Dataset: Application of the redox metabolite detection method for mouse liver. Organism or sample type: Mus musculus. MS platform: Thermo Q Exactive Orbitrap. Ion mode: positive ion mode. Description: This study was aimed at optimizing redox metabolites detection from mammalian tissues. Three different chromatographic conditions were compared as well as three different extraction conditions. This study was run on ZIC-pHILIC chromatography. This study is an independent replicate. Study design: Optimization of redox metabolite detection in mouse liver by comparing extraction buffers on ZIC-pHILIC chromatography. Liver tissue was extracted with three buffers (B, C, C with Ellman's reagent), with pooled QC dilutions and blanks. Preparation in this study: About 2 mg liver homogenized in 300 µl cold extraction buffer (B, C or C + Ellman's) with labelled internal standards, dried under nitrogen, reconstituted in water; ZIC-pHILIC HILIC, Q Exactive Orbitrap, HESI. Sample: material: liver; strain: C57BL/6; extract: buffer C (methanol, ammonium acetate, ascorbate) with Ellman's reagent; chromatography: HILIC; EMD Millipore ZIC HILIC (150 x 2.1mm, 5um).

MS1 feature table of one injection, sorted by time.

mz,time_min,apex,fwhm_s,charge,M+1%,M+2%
437.345,3.27,9.9e4,66,-,-,-
408.272,3.27,8.6e4,46,-,-,-
327.100,3.27,7.9e4,21,-,-,-
159.117,3.27,6.6e4,63,-,-,-
341.397,3.27,5.9e4,73,-,-,-
348.326,3.27,5.7e4,16,-,-,-
157.134,3.27,5.6e4,27,-,-,-
768.705,3.27,4.3e4,49,-,-,-
685.616,3.27,4.1e4,19,-,-,-
87.399,3.27,4.1e4,12,-,-,-
101.060,3.27,3.6e4,18,-,-,-
284.196,3.29,2.8e5,46,-,-,-
226.143,3.29,2.2e5,30,-,-,-
146.081,3.29,1.5e5,15,-,-,-
477.950,3.29,1.5e5,24,-,-,-
302.196,3.29,1.2e5,21,-,-,-
262.165,3.29,8.3e4,21,-,-,-
820.737,3.29,7.6e4,31,-,-,-
435.300,3.29,7.0e4,28,-,-,-
173.165,3.29,6.9e4,58,-,-,-
148.025,3.29,6.8e4,63,-,-,-
712.643,3.29,6.6e4,40,-,-,-
364.342,3.29,6.5e4,71,-,-,-
846.752,3.29,5.7e4,15,-,-,-
267.134,3.29,5.5e4,34,-,-,-
364.136,3.29,4.9e4,13,-,-,-
166.097,3.29,4.8e4,49,-,-,-
281.149,3.29,4.6e4,19,-,-,-
91.054,3.29,4.5e4,31,-,-,-
177.055,3.29,4.3e4,9,-,-,-
107.070,3.29,4.2e4,18,-,-,-
510.311,3.29,3.7e4,93,-,-,-
472.915,3.32,2.2e5,13,-,-,-
163.075,3.32,6.9e4,204,-,-,-
461.168,3.32,6.5e4,24,-,-,-
489.359,3.32,4.6e4,33,-,-,-
128.070,3.34,9.3e4,21,-,-,-
250.107,3.34,8.7e4,9,-,-,-
488.889,3.34,7.8e4,13,-,-,-
906.843,3.34,7.7e4,60,-,-,-
354.067,3.34,6.7e4,9,-,-,-
256.263,3.34,5.0e4,22,-,-,-
250.188,3.34,4.5e4,12,-,-,-
144.065,3.37,2.0e5,48,-,-,-
141.066,3.37,6.1e4,27,-,-,-
214.253,3.37,5.1e4,31,-,-,-
852.797,3.37,4.9e4,31,-,-,-
116.107,3.37,3.6e4,13,-,-,-
251.090,3.39,2.5e5,16,-,-,-
290.159,3.39,1.4e5,16,-,-,-
900.858,3.39,6.7e4,7,-,-,-
154.086,3.39,4.3e4,9,-,-,-
139.018,3.39,3.7e4,13,-,-,-
427.116,3.42,2.7e5,22,1,19,-
269.095,3.42,1.5e5,21,-,-,-
451.265,3.42,1.4e5,16,-,-,-
188.092,3.42,8.9e4,16,-,-,-
263.102,3.42,7.3e4,13,-,-,-
428.189,3.42,6.9e4,16,-,-,-
171.186,3.42,5.7e4,35,-,-,-
837.771,3.42,5.4e4,28,-,-,-
132.102,3.42,4.5e4,15,-,-,-
654.565,3.42,4.3e4,9,-,-,-
369.351,3.42,4.2e4,16,-,-,-
880.874,3.42,3.9e4,7,-,-,-
116.071,3.44,9.9e4,16,-,-,-
233.092,3.44,9.0e4,15,-,-,-
121.040,3.47,1.5e5,19,-,-,-
440.943,3.47,1.2e5,13,-,-,-
878.876,3.47,1.0e5,12,-,-,-
414.094,3.47,9.8e4,27,-,-,-
868.887,3.47,9.6e4,9,-,-,-
382.207,3.47,5.1e4,22,-,-,-
601.522,3.47,4.3e4,12,-,-,-
810.752,3.47,4.3e4,31,-,-,-
233.149,3.49,2.2e5,27,-,-,-
846.904,3.49,1.9e5,12,1,46,33
139.050,3.49,1.4e5,22,-,-,-
290.196,3.49,1.3e5,22,-,-,-
410.940,3.49,8.7e4,21,-,-,-
628.550,3.49,8.3e4,63,-,-,-
532.015,3.49,5.6e4,9,-,-,-
834.753,3.49,4.5e4,90,-,-,-
89.618,3.49,2.8e4,12,-,-,-
836.914,3.51,1.9e5,10,1,39,-
852.888,3.51,8.3e4,13,-,-,-
147.076,3.51,7.1e4,19,-,-,-
140.082,3.51,6.5e4,16,-,-,-
630.048,3.51,3.9e4,9,-,-,-
431.129,3.51,3.1e4,12,-,-,-
414.141,3.54,1.0e5,28,-,-,-
449.969,3.54,4.7e4,16,-,-,-
407.065,3.54,4.5e4,15,-,-,-
245.149,3.54,3.4e4,19,-,-,-
229.154,3.56,1.5e5,75,-,-,-
684.201,3.56,5.2e4,153,-,-,-
155.107,3.56,4.9e4,142,-,-,-
201.087,3.56,3.8e4,31,-,-,-
156.040,3.59,2.3e5,16,-,-,-
199.046,3.59,8.3e4,16,-,-,-
